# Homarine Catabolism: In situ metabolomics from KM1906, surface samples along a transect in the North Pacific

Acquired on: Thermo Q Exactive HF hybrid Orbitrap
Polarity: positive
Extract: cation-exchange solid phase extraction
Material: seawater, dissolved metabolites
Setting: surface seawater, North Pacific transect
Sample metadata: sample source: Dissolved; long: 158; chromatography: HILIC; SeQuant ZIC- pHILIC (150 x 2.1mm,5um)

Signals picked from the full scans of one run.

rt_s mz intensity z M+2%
28 97.992 1.5e4 - -
28 78.956 1.5e4 - -
28 251.985 1.5e4 - -
28 127.123 1.5e4 - -
29 342.108 6.7e4 - -
29 126.074 2.0e4 - -
29 153.077 1.5e4 - -
30 709.515 1.9e4 - -
30 173.117 1.6e4 - -
30 152.128 1.6e4 - -
30 87.045 1.5e4 - -
31 249.185 1.9e4 - -
32 84.058 2.7e4 - -
32 88.022 1.6e4 - -
33 383.114 2.2e4 - -
34 536.165 2.9e4 - -
35 154.086 1.8e4 - -
35 156.102 1.7e4 - -
35 381.384 1.6e4 - -
35 257.070 1.5e4 - -
35 183.102 1.5e4 - -
36 168.946 2.3e4 - -
36 227.360 1.8e4 - -
36 322.910 1.6e4 - -
36 192.138 1.5e4 - -
37 218.211 1.7e4 - -
37 153.127 1.5e4 - -
38 243.055 3.2e4 - -
38 255.075 3.2e4 - -
38 318.028 2.9e4 - -
38 256.059 2.1e4 - -
39 262.144 2.1e4 - -
39 183.030 1.9e4 - -
39 288.253 1.8e4 - -
39 100.040 1.7e4 - -
39 497.969 1.6e4 - -
40 138.066 2.9e4 - -
40 287.121 1.5e4 - -
41 213.093 1.5e4 - -
41 230.916 1.5e4 - -
42 384.146 2.5e4 - -
42 234.918 2.1e4 - -
42 246.243 1.8e4 - -
42 212.164 1.5e4 - -
43 474.894 2.8e4 - -
43 101.108 1.9e4 - -
43 124.112 1.5e4 - -
44 213.064 1.7e4 - -
44 338.056 2.6e4 - -
45 106.053 3.1e4 - -
45 65.027 1.8e4 - -
46 225.134 2.4e4 - -
46 482.405 1.5e4 - -
47 187.126 2.9e4 - -
47 117.066 1.6e4 - -
47 257.070 1.6e4 - -
47 240.170 1.5e4 - -
48 96.045 6.5e4 - -
48 107.061 3.8e4 - -
48 85.051 3.2e4 - -
48 240.232 1.7e4 - -
48 275.277 1.5e4 - -
49 96.056 5.0e4 - -
49 120.056 4.5e4 - -
49 69.045 3.5e4 - -
49 84.056 3.3e4 - -
49 110.072 3.3e4 - -
49 112.051 3.0e4 - -
49 123.055 2.6e4 - -
49 227.355 2.0e4 - -
49 209.154 1.7e4 - -
49 230.065 1.6e4 - -
49 230.175 1.6e4 - -
49 104.107 1.5e4 - -
50 208.127 4.6e4 - -
50 475.297 2.4e4 - -
50 111.067 2.2e4 - -
50 160.023 1.8e4 - -
50 227.212 1.8e4 - -
51 212.033 2.8e4 - -
52 208.934 2.3e4 - -
52 181.014 2.1e4 - -
52 120.081 2.0e4 - -
52 105.070 1.9e4 - -
52 262.238 1.9e4 - -
52 97.051 1.7e4 - -
52 249.184 1.7e4 - -
53 356.279 2.4e4 - -
53 194.997 1.7e4 - -
53 142.996 1.5e4 - -
54 314.148 2.3e4 - -
54 420.332 1.8e4 - -
54 425.267 1.7e4 - -
55 310.061 1.9e4 - -
55 188.128 1.8e4 - -
55 533.280 1.7e4 - -
55 183.030 1.7e4 - -
55 482.406 1.5e4 - -
56 185.117 2.0e4 - -
56 234.070 1.6e4 - -
56 251.985 1.5e4 - -
57 104.037 1.9e4 - -
57 213.064 1.7e4 - -
57 284.295 1.7e4 - -
57 381.384 1.9e4 - -
58 196.080 1.6e4 - -
58 182.118 1.6e4 - -
58 213.185 1.5e4 - -
59 126.066 1.9e4 - -
60 154.086 2.0e4 - -
60 160.153 1.9e4 - -
60 325.080 1.7e4 - -
60 334.310 1.6e4 - -
60 202.144 1.5e4 - -
61 71.050 2.2e4 - -
61 552.871 1.9e4 - -
61 157.122 1.5e4 - -
62 140.082 1.7e4 - -
62 322.910 1.5e4 - -
62 117.066 1.5e4 - -
63 355.368 2.2e4 - -
63 166.975 1.7e4 - -
65 399.394 1.9e4 - -
65 65.027 1.8e4 - -
66 242.223 2.3e4 - -
66 306.181 1.5e4 - -
69 227.347 1.9e4 - -
70 227.343 1.8e4 - -
70 202.217 1.7e4 - -
70 482.405 1.5e4 - -
70 396.916 2.7e4 - -
70 97.992 1.6e4 - -
71 183.102 1.9e4 - -
71 382.877 1.8e4 - -
71 160.023 1.5e4 - -
72 154.134 1.8e4 - -
72 193.095 1.5e4 - -
73 381.384 1.8e4 - -
73 366.373 1.5e4 - -
74 264.159 1.5e4 - -
74 226.211 1.5e4 - -
75 199.049 2.4e4 - -
75 117.066 1.6e4 - -
76 312.040 2.0e4 - -
76 211.097 1.6e4 - -
77 251.223 1.8e4 - -
78 478.865 2.2e4 - -
78 218.211 2.0e4 - -
78 401.887 1.7e4 - -
78 140.011 1.6e4 - -
78 104.107 1.5e4 - -
79 208.169 2.5e4 - -
79 275.175 1.6e4 - -
80 278.903 2.2e4 - -
80 193.095 1.6e4 - -
80 425.266 1.6e4 - -
81 256.263 3.6e4 - -
81 234.185 3.2e4 - -
81 133.064 1.6e4 - -
81 278.211 1.6e4 - -
81 191.128 1.6e4 - -
84 105.045 3.5e4 - -
85 554.176 5.4e4 1 -
85 480.157 3.9e4 1 -
85 702.213 3.6e4 1 -
85 391.073 2.5e4 - -
85 463.131 2.3e4 - -
85 170.118 1.8e4 - -
85 383.114 1.7e4 - -
85 777.233 1.7e4 - -
85 447.347 1.6e4 - -
86 335.011 7.2e4 - -
86 628.194 4.4e4 1 -
86 371.101 2.1e4 - -
86 776.232 2.0e4 - -
86 166.050 1.9e4 - -
86 492.405 1.7e4 - -
86 391.961 1.5e4 - -
87 389.112 3.3e4 - -
87 444.405 2.8e4 - -
87 472.436 2.6e4 - -
87 684.203 2.4e4 - -
87 399.109 2.4e4 - -
87 680.480 2.3e4 - -
87 297.082 2.2e4 - -
87 464.374 2.2e4 - -
87 125.082 2.0e4 - -
87 419.315 1.7e4 - -
88 112.062 7.2e4 - -
88 436.342 5.2e4 1 -
88 223.064 3.6e4 - -
88 339.088 2.7e4 - -
88 560.471 2.4e4 - -
88 256.165 2.4e4 - -
88 610.184 2.3e4 - -
88 532.439 2.2e4 - -
88 243.207 2.0e4 - -
88 416.373 1.8e4 - -
88 164.107 1.7e4 - -
88 537.166 1.6e4 - -
